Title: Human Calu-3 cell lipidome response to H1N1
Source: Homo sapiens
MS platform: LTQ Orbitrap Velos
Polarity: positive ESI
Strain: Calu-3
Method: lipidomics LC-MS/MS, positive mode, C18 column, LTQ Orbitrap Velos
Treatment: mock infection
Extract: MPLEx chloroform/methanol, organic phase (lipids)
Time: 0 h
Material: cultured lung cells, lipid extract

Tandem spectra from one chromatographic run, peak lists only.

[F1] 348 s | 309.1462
mz <- c(169.1942, 175.1164, 187.1600, 189.1463, 193.2045, 199.1050, 217.1392, 225.2063, 231.1753, 233.2361, 249.1462, 251.1723, 263.2375, 265.3348, 267.2014, 273.1930, 274.2034, 277.2348, 281.2859, 291.2178, 292.2130)
intensity <- c(48, 162, 45, 132, 63, 40, 82, 42, 136, 95, 163, 210, 105, 44, 64, 122, 50, 165, 47, 999, 49)

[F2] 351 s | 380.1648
mz <- c(93.9979, 106.8867, 124.0089, 128.9527, 202.9597, 232.1106, 240.0766, 243.7605, 279.3113, 380.1634)
intensity <- c(21, 29, 23, 31, 27, 55, 25, 26, 20, 999)

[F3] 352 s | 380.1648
mz <- c(205.1755, 232.2324, 234.0912, 240.1428, 246.0779, 266.1833, 267.3103, 269.1700, 273.9799, 279.7988, 282.1370, 292.2072, 295.0529, 310.0958, 317.3277, 317.9970, 320.0932, 321.2855, 322.0865, 335.2927, 335.9306, 338.1039, 338.8968, 348.1226, 350.3411, 362.0928, 363.0573, 370.9312)
intensity <- c(112, 56, 76, 53, 107, 130, 107, 58, 77, 50, 170, 136, 163, 50, 209, 79, 130, 168, 96, 94, 127, 99, 58, 181, 119, 999, 682, 78)

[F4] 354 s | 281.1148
mz <- c(105.0579, 161.1005, 235.2465, 237.1747, 239.1109, 245.2258, 249.1794, 253.2200, 262.2504, 263.1432)
intensity <- c(79, 50, 56, 43, 41, 135, 86, 77, 43, 999)

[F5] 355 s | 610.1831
mz <- c(149.0446, 221.0841, 239.0948, 281.0508, 285.0093, 299.0614, 344.9769, 355.0697, 400.9843, 415.0359, 418.9939)
intensity <- c(160, 278, 113, 136, 256, 184, 40, 999, 123, 96, 66)

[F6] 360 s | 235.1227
mz <- c(95.1199, 105.0627, 107.0992, 117.1442, 133.0035, 135.0390, 153.0103, 161.0678, 165.1013, 175.1561, 176.0082, 177.2210, 179.0505, 189.0733, 191.2213, 193.0894, 207.1389, 217.0966, 218.0596, 233.0359)
intensity <- c(42, 44, 58, 51, 44, 81, 44, 75, 75, 102, 43, 101, 104, 216, 69, 332, 57, 999, 51, 40)

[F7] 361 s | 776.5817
mz <- c(184.0494, 398.2967, 481.5467, 534.3545, 548.4445, 591.6191, 603.4293, 614.5413, 616.4153, 660.1758, 664.3652, 680.0861, 691.8674, 698.1702, 714.4896, 721.8678, 732.6819, 740.5415, 750.2715, 751.6827, 753.5129, 754.2948, 755.3536, 758.6038, 759.5125, 766.1998, 769.7061, 776.5912)
intensity <- c(197, 54, 64, 101, 135, 669, 131, 60, 53, 96, 70, 131, 64, 56, 80, 70, 131, 98, 77, 121, 86, 88, 72, 637, 160, 66, 114, 999)

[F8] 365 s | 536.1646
mz <- c(147.0649, 149.0446, 167.0550, 221.0836, 223.0627, 239.0950, 281.0504, 299.0610, 326.9651, 341.0169, 344.9759, 359.0273, 415.0355)
intensity <- c(40, 560, 107, 138, 111, 55, 896, 999, 68, 121, 214, 152, 484)

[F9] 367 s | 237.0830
mz <- c(105.0732, 177.0445, 191.0356, 193.1319, 194.9781, 209.0158, 219.0774, 220.0237)
intensity <- c(47, 43, 148, 86, 999, 91, 431, 185)

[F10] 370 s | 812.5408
mz <- c(207.9486, 454.2745, 528.3228, 605.6025, 627.6230, 714.6792, 725.5182, 726.1857, 754.1914, 794.3978, 795.5327)
intensity <- c(902, 113, 49, 908, 662, 594, 999, 85, 56, 120, 158)

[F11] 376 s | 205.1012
mz <- c(107.1099, 133.0209, 135.1582, 143.0923, 144.9987, 147.0583, 159.1192, 161.1595, 162.0089, 163.9153, 187.1216, 188.0961, 197.9271, 199.0991, 201.0791, 201.9774, 203.0316)
intensity <- c(91, 166, 65, 43, 59, 404, 101, 44, 99, 461, 999, 385, 51, 142, 153, 223, 65)

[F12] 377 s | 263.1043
mz <- c(105.0486, 158.9745, 161.1648, 163.2099, 185.1010, 193.1058, 203.1078, 204.1830, 205.0455, 207.1554, 217.1836, 218.9101, 221.0923, 235.1452, 245.1259, 246.0976)
intensity <- c(57, 45, 48, 52, 194, 51, 116, 43, 141, 49, 130, 58, 45, 143, 999, 48)

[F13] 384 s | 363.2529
mz <- c(99.0485, 148.9027, 247.0446, 265.0486, 281.0108, 303.1219, 323.0181, 327.2186, 345.0976, 346.1203)
intensity <- c(372, 220, 999, 282, 50, 49, 61, 48, 335, 100)

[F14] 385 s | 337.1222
mz <- c(91.1020, 181.1716, 191.1536, 207.0553, 223.0342, 231.0075, 233.0919, 259.0594, 277.1120, 279.1131, 291.1998, 292.1483, 295.0461, 301.2392, 305.1467, 309.0578, 319.1923, 320.0512)
intensity <- c(155, 49, 43, 44, 56, 425, 84, 999, 67, 176, 119, 47, 65, 57, 105, 346, 880, 54)

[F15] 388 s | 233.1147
mz <- c(117.0436, 128.9677, 151.1923, 155.1784, 167.0070, 171.1257, 173.1170, 177.1031, 187.2110, 188.9460, 191.1018, 205.2267, 215.0964, 216.0615, 216.9657)
intensity <- c(45, 191, 89, 131, 54, 91, 108, 146, 102, 83, 221, 263, 999, 175, 55)

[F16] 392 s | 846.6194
mz <- c(221.0564, 289.2961, 509.2630, 562.4324, 564.3011, 580.5049, 605.6552, 639.7279, 661.6981, 731.9399, 748.6620, 758.2943, 759.5911, 765.4808, 768.3169, 804.2756, 816.5664, 818.4832, 820.5858, 826.0541, 828.1823, 829.4122, 833.7230)
intensity <- c(61, 62, 67, 176, 293, 69, 43, 105, 999, 44, 252, 57, 343, 66, 65, 47, 135, 47, 45, 52, 268, 84, 61)

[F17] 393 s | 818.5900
mz <- c(386.2545, 553.2097, 564.2808, 575.1313, 585.2223, 592.4333, 619.6591, 632.5396, 633.6606, 662.9808, 698.5686, 700.8372, 720.7096, 726.2346, 731.5485, 758.7938, 774.3755, 775.4465, 783.5226, 786.5415, 791.6749, 800.4567, 801.2614)
intensity <- c(41, 42, 46, 46, 53, 50, 66, 135, 999, 66, 45, 72, 185, 46, 345, 98, 230, 59, 42, 49, 75, 240, 95)

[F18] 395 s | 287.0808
mz <- c(111.0552, 177.0968, 225.1006, 227.1255, 231.1113, 243.0705, 269.0759, 270.1895)
intensity <- c(117, 999, 47, 66, 69, 49, 526, 65)

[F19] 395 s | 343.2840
mz <- c(105.0335, 121.0284, 143.0101, 240.2314, 243.1005, 284.0559, 297.1642, 315.1739, 325.1225, 325.1535)
intensity <- c(999, 265, 64, 64, 86, 48, 43, 114, 76, 41)

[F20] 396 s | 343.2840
mz <- c(105.0267, 119.0078, 121.0681, 197.1992, 199.2180, 207.2063, 213.0623, 221.1231, 223.1061, 225.0551, 231.0717, 240.2596, 243.1015, 265.2358, 269.1824, 281.2169, 283.1427, 285.1190, 287.1001, 297.2767, 298.8982, 300.0981, 302.1722, 311.3099, 313.2453, 315.1941, 325.1882, 326.1171)
intensity <- c(294, 149, 124, 56, 54, 65, 72, 294, 230, 113, 165, 258, 878, 90, 49, 53, 218, 105, 75, 108, 121, 57, 47, 125, 80, 147, 999, 116)

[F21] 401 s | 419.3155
mz <- c(127.0280, 148.9617, 274.1237, 275.1913, 293.1236, 301.1596, 359.1476, 360.0517, 383.0665, 387.3192, 401.0605, 402.1728)
intensity <- c(488, 92, 60, 999, 455, 43, 103, 70, 51, 46, 258, 277)

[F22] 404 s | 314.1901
mz <- c(91.0973, 126.1546, 139.0716, 144.0819, 156.1266, 158.1429, 183.0625, 184.2030, 195.8784, 205.1295, 206.0502, 217.1476, 225.0765, 232.0667, 240.1708, 244.2660, 251.1082, 254.0768, 258.2088, 270.0501, 271.1476, 272.8827, 277.9956, 282.1751, 296.1855, 297.1926, 311.9537, 314.1859)
intensity <- c(40, 29, 22, 35, 52, 25, 19, 25, 22, 114, 230, 29, 40, 28, 66, 27, 23, 34, 23, 56, 20, 61, 46, 113, 475, 240, 22, 999)

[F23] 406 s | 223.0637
mz <- c(105.0336, 145.0647, 205.1008, 207.0321, 209.0113, 223.0634)
intensity <- c(999, 103, 54, 244, 145, 587)

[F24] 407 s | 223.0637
mz <- c(105.0055, 145.0131, 177.0301, 205.1077, 207.0093)
intensity <- c(131, 58, 105, 147, 999)

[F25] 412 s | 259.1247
mz <- c(129.0541, 147.0903, 175.1404, 185.1357, 203.0942, 215.0546, 215.7875, 217.2014, 223.1761, 227.1716, 231.0660, 241.0855, 242.1638)
intensity <- c(53, 108, 70, 80, 314, 99, 73, 96, 85, 339, 63, 999, 141)

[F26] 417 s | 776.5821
mz <- c(184.0670, 277.1154, 367.2525, 370.3697, 402.8638, 447.3354, 571.5897, 587.9523, 591.6602, 602.5722, 625.2084, 629.2898, 635.6589, 643.1968, 647.2892, 656.8348, 693.4708, 716.5488, 733.6141, 758.2582, 759.2111, 760.4198, 764.5479, 772.1245)
intensity <- c(49, 40, 74, 41, 75, 54, 49, 62, 999, 74, 47, 94, 84, 76, 54, 53, 51, 56, 106, 118, 227, 51, 90, 72)

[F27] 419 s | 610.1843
mz <- c(149.0447, 221.0841, 239.0948, 266.9995, 281.0509, 285.0093, 299.0614, 344.9763, 355.0698, 400.9845, 415.0363, 418.9958)
intensity <- c(151, 303, 131, 45, 166, 296, 170, 51, 999, 117, 97, 59)

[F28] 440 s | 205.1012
mz <- c(121.0064, 133.0787, 146.9529, 149.0640, 163.0399, 163.9860, 187.1485, 188.2078, 201.0683, 202.0734, 203.0322)
intensity <- c(162, 336, 198, 297, 165, 364, 999, 99, 167, 357, 314)

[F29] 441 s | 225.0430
mz <- c(105.0336, 131.0491, 147.0437, 166.9570, 184.8897, 197.0957, 207.0804, 207.1734, 209.0284, 211.0080)
intensity <- c(999, 43, 65, 75, 46, 60, 56, 60, 172, 116)

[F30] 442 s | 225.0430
mz <- c(104.9840, 179.1687, 189.1653, 197.1068, 207.0720, 208.0613, 209.0564, 211.0209)
intensity <- c(478, 209, 88, 69, 999, 50, 864, 45)

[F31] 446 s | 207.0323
mz <- c(91.0563, 123.1416, 129.0139, 133.0867, 151.1104, 161.1936, 189.2292, 201.1244, 203.0280, 204.1323)
intensity <- c(263, 148, 837, 87, 110, 183, 999, 129, 160, 361)

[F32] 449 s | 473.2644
mz <- c(271.2255, 339.3139, 353.1662, 356.7579, 358.1717, 365.2525, 369.2142, 370.3512, 371.2549, 385.2174, 387.9902, 396.9262, 401.2464, 408.9810, 413.0656, 415.1986, 417.2480, 419.3306, 422.3474, 427.8455, 428.7886, 429.6647, 431.9427, 437.1881, 441.3826, 455.1235, 456.2120, 465.0816)
intensity <- c(81, 97, 107, 131, 84, 131, 75, 88, 142, 99, 266, 105, 79, 143, 266, 346, 441, 74, 125, 145, 314, 199, 143, 261, 101, 999, 535, 246)

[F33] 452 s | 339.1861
mz <- c(105.0586, 217.1019, 219.1670, 243.1711, 261.1498, 267.1620, 278.9621, 281.0825, 283.1760, 295.2726, 307.2998, 311.1640, 321.2558, 322.3222, 339.1811)
intensity <- c(93, 48, 27, 24, 26, 25, 49, 32, 59, 37, 24, 267, 553, 68, 999)

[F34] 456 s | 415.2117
mz <- c(119.0293, 127.0216, 133.1328, 159.0445, 247.0394, 249.1739, 277.0522, 279.0793, 293.1327, 295.0994, 354.2249, 355.1692, 359.1637, 383.2494, 397.1543, 398.2307)
intensity <- c(999, 61, 58, 176, 89, 72, 76, 769, 318, 330, 212, 45, 46, 120, 287, 89)

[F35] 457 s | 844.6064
mz <- c(562.2233, 641.6897, 659.7621, 746.7788, 757.6302, 808.9924, 826.6152)
intensity <- c(43, 58, 999, 43, 104, 63, 154)

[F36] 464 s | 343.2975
mz <- c(105.0336, 240.2320, 320.9943)
intensity <- c(123, 999, 104)

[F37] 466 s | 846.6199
mz <- c(514.2983, 562.3707, 564.3853, 565.3695, 566.1085, 580.3444, 605.9056, 661.6576, 676.7166, 700.2863, 748.6030, 759.4912, 760.9261, 812.3787, 828.4635, 829.4111)
intensity <- c(41, 77, 159, 66, 42, 78, 45, 999, 52, 53, 77, 173, 52, 48, 144, 68)

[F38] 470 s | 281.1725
mz <- c(95.0857, 104.9922, 105.0335, 143.0847, 147.0441, 161.0595, 169.0469, 203.0718, 245.0954, 263.1068, 263.1995, 281.1718)
intensity <- c(7, 21, 36, 5, 9, 9, 13, 8, 8, 13, 11, 999)

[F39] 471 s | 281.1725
mz <- c(161.1247, 193.2061, 203.0960, 217.1997, 223.0491, 225.1824, 245.1319, 253.1227, 263.1852, 264.2196)
intensity <- c(134, 50, 127, 51, 69, 59, 160, 53, 999, 93)

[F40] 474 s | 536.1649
mz <- c(147.0656, 149.0448, 167.0552, 221.0842, 223.0633, 239.0948, 281.0509, 299.0615, 326.9653, 341.0175, 344.9763, 359.0284, 415.0362)
intensity <- c(42, 618, 117, 142, 102, 56, 834, 999, 71, 97, 222, 147, 489)

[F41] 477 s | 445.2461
mz <- c(138.0498, 221.1123, 234.2531, 287.3169, 307.3224, 309.1342, 311.1095, 313.2348, 323.0067, 341.0361, 349.1722, 357.1824, 362.9497, 365.8780, 381.3351, 382.2385, 384.8831, 387.1727, 403.1687, 404.1361, 406.3138, 409.3608, 415.2621, 417.1618, 427.2477, 428.3299, 429.1321, 437.0393)
intensity <- c(57, 137, 45, 97, 138, 53, 50, 86, 95, 116, 157, 69, 53, 81, 59, 49, 126, 147, 80, 49, 47, 65, 70, 82, 815, 324, 999, 106)

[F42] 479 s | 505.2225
mz <- c(283.0839, 357.0779, 365.3130, 369.2138, 371.3225, 380.9474, 385.1753, 387.4109, 399.2888, 419.8332, 420.8265, 442.9002, 444.1406, 445.0923, 446.2783, 447.2283, 449.1060, 457.7508, 461.0620, 469.3201, 470.3592, 473.4346, 478.1347, 483.6871, 487.2738, 488.3337, 489.1282, 496.5912)
intensity <- c(170, 93, 111, 174, 118, 131, 175, 154, 126, 95, 90, 115, 86, 547, 318, 216, 302, 79, 267, 256, 146, 99, 109, 88, 999, 777, 114, 430)

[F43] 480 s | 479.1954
mz <- c(369.1697, 393.1548, 423.0684, 424.0997, 447.2934, 449.1775, 461.0956)
intensity <- c(143, 67, 999, 42, 45, 577, 61)

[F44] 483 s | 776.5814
mz <- c(509.3079, 588.6337, 591.6092, 626.5522, 632.9271, 639.4972, 644.2858, 647.1497, 656.5027, 678.5269, 688.4281, 691.1592, 733.2938, 740.9291, 753.6803, 758.5698, 759.3683, 760.3220, 764.3019)
intensity <- c(54, 112, 999, 136, 61, 109, 120, 94, 52, 268, 78, 78, 50, 130, 44, 608, 108, 139, 85)

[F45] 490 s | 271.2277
mz <- c(105.0338, 176.7889, 179.0881, 193.0221, 231.9209, 240.2315, 243.1173, 253.1579, 254.1157)
intensity <- c(437, 359, 355, 659, 999, 598, 578, 646, 406)

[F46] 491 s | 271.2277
mz <- c(138.0683, 141.0585, 157.0690, 159.1040, 163.1651, 169.1434, 173.1445, 181.9921, 185.0890, 201.1311, 211.2429, 214.1769, 227.0752, 230.0776, 235.8178, 240.0112, 243.2260, 253.1622, 254.0828)
intensity <- c(78, 49, 91, 91, 52, 85, 99, 45, 115, 148, 106, 42, 274, 74, 266, 249, 108, 999, 456)

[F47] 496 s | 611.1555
mz <- c(355.0072, 356.0238, 555.0450)
intensity <- c(200, 305, 999)

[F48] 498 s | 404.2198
mz <- c(121.0152, 123.1005, 243.1353, 258.2508, 264.2719, 269.1042, 283.1978, 306.1448, 314.8042, 319.1633, 327.2938, 330.2340, 339.1253, 341.3209, 343.9824, 346.2267, 348.2205, 358.2229, 359.9468, 368.2646, 369.4381, 372.2516, 373.3145, 376.0658, 386.2815, 387.2268, 402.3517, 404.2242)
intensity <- c(84, 59, 213, 92, 63, 108, 73, 76, 71, 145, 102, 79, 73, 116, 179, 162, 160, 120, 299, 166, 127, 84, 127, 98, 999, 679, 66, 538)

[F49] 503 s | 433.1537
mz <- c(208.8609, 210.8354, 222.9879, 245.0344, 279.1192, 318.8924, 320.8663, 322.8479, 377.0558, 388.0775)
intensity <- c(66, 55, 45, 51, 102, 111, 999, 636, 395, 107)

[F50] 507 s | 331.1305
mz <- c(83.1158, 175.0020, 177.1211, 209.0893, 211.1475, 227.1170, 231.0882, 252.9857, 254.9997, 271.2683, 272.8640, 275.0526, 285.2423, 295.2802, 313.2126, 314.2186)
intensity <- c(52, 526, 55, 49, 140, 145, 397, 396, 238, 133, 57, 999, 102, 61, 284, 76)

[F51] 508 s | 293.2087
mz <- c(101.0621, 139.0416, 149.1613, 157.1323, 203.1810, 219.2138, 230.0261, 233.0179, 235.1465, 237.1155, 239.1624, 247.1475, 249.2767, 257.2900, 261.0683, 265.2770, 275.1436, 276.1382, 293.2122)
intensity <- c(43, 31, 52, 30, 43, 34, 29, 67, 36, 38, 35, 97, 45, 85, 48, 43, 699, 61, 999)
